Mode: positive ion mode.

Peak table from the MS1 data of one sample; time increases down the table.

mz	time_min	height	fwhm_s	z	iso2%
1053.640	11.48	2.4e1	6	-	-
558.169	11.48	2.4e1	7	-	-
278.624	11.48	1.3e1	4	-	-
1147.521	11.48	9.1e0	4	-	-
498.318	11.49	2.8e1	8	-	-
543.790	11.49	1.8e1	7	-	-
410.194	11.49	1.0e1	4	-	-
1048.564	11.49	8.1e0	4	-	-
635.208	11.50	3.5e1	5	-	-
471.248	11.50	3.0e1	9	-	-
279.231	11.50	2.1e1	4	-	-
240.099	11.50	1.1e1	3	-	-
413.224	11.50	1.0e1	4	-	-
586.259	11.50	9.1e0	5	-	-
128.952	11.51	1.9e1	6	-	-
186.957	11.52	2.4e1	8	-	-
311.029	11.52	2.2e1	6	-	-
488.256	11.53	6.0e1	4	-	-
619.263	11.53	3.2e1	5	-	-
141.001	11.53	1.6e1	4	-	-
617.264	11.53	1.4e1	4	-	-
515.318	11.53	3.1e1	4	-	-
100.507	11.54	2.7e1	9	-	-
355.290	11.54	2.3e1	4	-	-
113.014	11.55	1.6e1	12	-	-
413.203	11.55	1.2e1	5	-	-
406.183	11.56	1.9e1	10	-	-
983.554	11.56	9.1e0	5	-	-
287.632	11.57	1.7e1	4	-	-
241.888	11.57	1.2e1	4	-	-
516.311	11.57	9.1e0	4	-	-
130.972	11.58	2.3e1	5	-	-
470.242	11.59	2.8e1	9	-	-
288.634	11.59	1.7e1	5	-	-
637.200	11.59	1.5e1	4	-	-
300.978	11.59	8.1e0	4	-	-
488.258	11.60	5.4e1	3	-	-
545.254	11.60	9.3e0	3	-	-
527.244	11.61	4.0e1	6	-	-
559.180	11.61	2.6e1	6	-	-
1011.518	11.61	9.1e0	6	-	-
100.509	11.62	3.1e1	37	-	-
982.550	11.62	2.3e1	4	-	-
259.208	11.63	2.4e1	4	-	-
619.248	11.63	1.7e1	3	-	-
542.313	11.64	1.8e1	8	-	-
100.016	11.64	1.0e1	5	-	-
471.249	11.64	4.7e1	3	-	-
280.244	11.64	3.2e1	7	-	-
507.282	11.65	5.0e1	6	-	-
993.600	11.65	1.5e1	7	-	-
1073.471	11.65	1.0e1	3	-	-
494.321	11.66	1.8e1	8	-	-
145.959	11.66	1.0e1	5	-	-
633.210	11.67	2.6e1	5	-	-
271.064	11.67	1.1e1	4	-	-
280.238	11.68	2.8e1	4	-	-
145.955	11.68	1.3e1	5	-	-
141.961	11.69	3.7e1	5	-	-
597.299	11.69	3.7e1	4	-	-
452.243	11.69	3.7e1	7	-	-
288.626	11.69	1.5e1	6	-	-
287.118	11.69	1.1e1	2	-	-
601.264	11.69	9.1e0	5	-	-
521.065	11.69	8.3e0	5	-	-
186.968	11.70	2.9e1	6	-	-
619.275	11.70	2.1e1	7	-	-
635.212	11.71	2.3e1	7	-	-
128.956	11.71	2.3e1	11	-	-
563.199	11.71	1.5e1	3	-	-
336.261	11.72	4.3e1	5	-	-
580.279	11.72	2.7e1	5	-	-
113.018	11.72	1.7e1	4	-	-
278.621	11.72	1.1e1	6	-	-
165.989	11.73	1.4e1	3	-	-
143.960	11.74	2.7e1	8	-	-
533.358	11.74	2.6e1	8	-	-
489.262	11.75	6.1e1	9	-	-
617.257	11.75	1.1e1	4	-	-
253.049	11.75	1.1e1	11	-	-
140.999	11.76	2.2e1	4	-	-
243.213	11.76	2.0e1	7	-	-
142.993	11.76	1.0e1	8	-	-
337.275	11.77	4.8e1	8	-	-
497.334	11.78	4.5e1	8	-	-
101.072	11.78	1.4e1	8	-	-
113.015	11.79	1.6e1	6	-	-
433.240	11.80	6.3e1	28	-	-
110.021	11.80	3.2e1	6	-	-
145.965	11.81	1.2e1	3	-	-
184.988	11.82	3.4e1	25	-	-
128.956	11.82	2.3e1	4	-	-
597.303	11.83	3.7e1	7	-	-
154.976	11.86	1.5e1	2	-	-
223.989	11.86	1.5e1	5	-	-
128.952	11.86	2.4e1	8	-	-
111.522	11.87	3.7e1	16	-	-
115.968	11.87	2.2e1	17	-	-
598.298	11.87	1.1e1	7	-	-
616.481	11.87	1.1e1	3	-	-
114.977	11.87	8.1e0	7	-	-
437.353	11.88	9.1e0	4	-	-
498.403	11.89	3.3e1	7	-	-
533.367	11.89	1.9e1	6	-	-
100.009	11.90	8.8e0	4	-	-
468.384	11.91	3.2e1	9	-	-
101.008	11.91	1.0e1	4	-	-
467.366	11.91	3.2e1	5	-	-
143.960	11.91	2.6e1	6	-	-
322.298	11.91	2.4e1	16	-	-
358.279	11.91	2.0e1	7	-	-
434.246	11.91	1.2e1	3	-	-
528.413	11.92	5.1e1	9	-	-
423.340	11.92	4.5e1	4	-	-
529.402	11.92	1.5e1	4	-	-
508.281	11.92	9.1e0	4	-	-
579.290	11.93	5.5e1	3	-	-
113.962	11.93	3.3e1	4	-	-
381.332	11.94	1.8e1	7	-	-
489.158	11.94	1.2e1	8	-	-
580.312	11.95	2.7e1	3	-	-
423.334	11.96	4.3e1	7	-	-
142.994	11.96	1.3e1	12	-	-
137.973	11.96	1.1e1	5	-	-
101.505	11.97	8.2e0	3	-	-
291.253	11.98	4.5e1	10	-	-
436.282	11.98	1.4e1	4	-	-
581.307	11.98	9.9e0	5	-	-
338.298	11.98	9.1e0	4	-	-
396.335	11.99	5.6e1	11	-	-
597.309	11.99	4.2e1	11	-	-
113.967	11.99	3.9e1	28	-	-
410.353	12.01	5.9e1	13	-	-
512.412	12.01	1.2e1	8	-	-
620.441	12.01	9.9e0	4	-	-
371.288	12.02	2.3e1	6	-	-
520.337	12.02	1.1e1	4	-	-
101.067	12.02	9.1e0	7	-	-
349.294	12.02	3.4e1	8	-	-
141.000	12.02	2.0e1	13	-	-
110.019	12.03	2.9e1	14	-	-
489.155	12.03	2.1e1	4	-	-
337.274	12.03	2.0e1	3	-	-
243.887	12.03	1.1e1	5	-	-
703.392	12.03	9.1e0	3	-	-
111.524	12.04	3.0e1	5	-	-
101.012	12.04	9.0e0	6	-	-
143.960	12.06	3.3e1	8	-	-
653.239	12.06	9.1e0	2	-	-
411.359	12.07	1.5e1	15	-	-
651.236	12.07	1.0e1	3	-	-
261.226	12.08	2.3e1	13	-	-
262.145	12.08	1.2e1	7	-	-
532.382	12.08	1.1e1	2	-	-
480.311	12.08	2.4e1	4	-	-
491.158	12.08	8.8e0	4	-	-
400.254	12.09	2.7e1	4	-	-
433.235	12.11	5.5e1	6	-	-
528.424	12.11	2.7e1	4	-	-
444.306	12.11	1.5e1	6	-	-
440.361	12.12	5.9e1	6	-	-
371.281	12.12	3.6e1	6	-	-
101.072	12.12	1.4e1	4	-	-
489.165	12.12	1.3e1	5	-	-
493.315	12.12	1.1e1	6	-	-
112.519	12.13	2.5e1	6	-	-
534.379	12.13	1.0e1	3	-	-
141.960	12.14	4.0e1	7	-	-
472.366	12.14	1.3e1	4	-	-
296.140	12.14	1.0e1	4	-	-
137.971	12.14	9.9e0	5	-	-
110.017	12.15	2.5e1	4	-	-
140.999	12.16	2.0e1	4	-	-
101.511	12.17	1.4e1	3	-	-
158.008	12.17	1.3e1	5	-	-
528.412	12.18	2.8e1	2	-	-
440.365	12.19	5.5e1	6	-	-
186.966	12.19	3.2e1	10	-	-
349.300	12.19	3.1e1	7	-	-
128.952	12.19	2.1e1	16	-	-
322.297	12.19	2.0e1	3	-	-
489.159	12.19	1.5e1	3	-	-
158.963	12.19	6.3e1	14	-	-
165.988	12.19	1.1e1	4	-	-
366.329	12.20	5.6e1	5	-	-
424.370	12.20	5.5e1	5	-	-
184.986	12.20	3.3e1	4	-	-
441.357	12.20	1.2e1	6	-	-
101.068	12.20	1.1e1	6	-	-
143.962	12.21	3.3e1	4	-	-
423.337	12.21	2.5e1	2	-	-
112.520	12.21	2.5e1	8	-	-
352.307	12.21	1.5e1	7	-	-
111.986	12.21	1.2e1	6	-	-
158.966	12.22	5.5e1	12	-	-
372.288	12.22	9.1e0	3	-	-
114.020	12.23	1.2e1	5	-	-
178.992	12.23	9.4e0	4	-	-
415.313	12.24	3.6e1	7	-	-
142.990	12.24	1.2e1	6	-	-
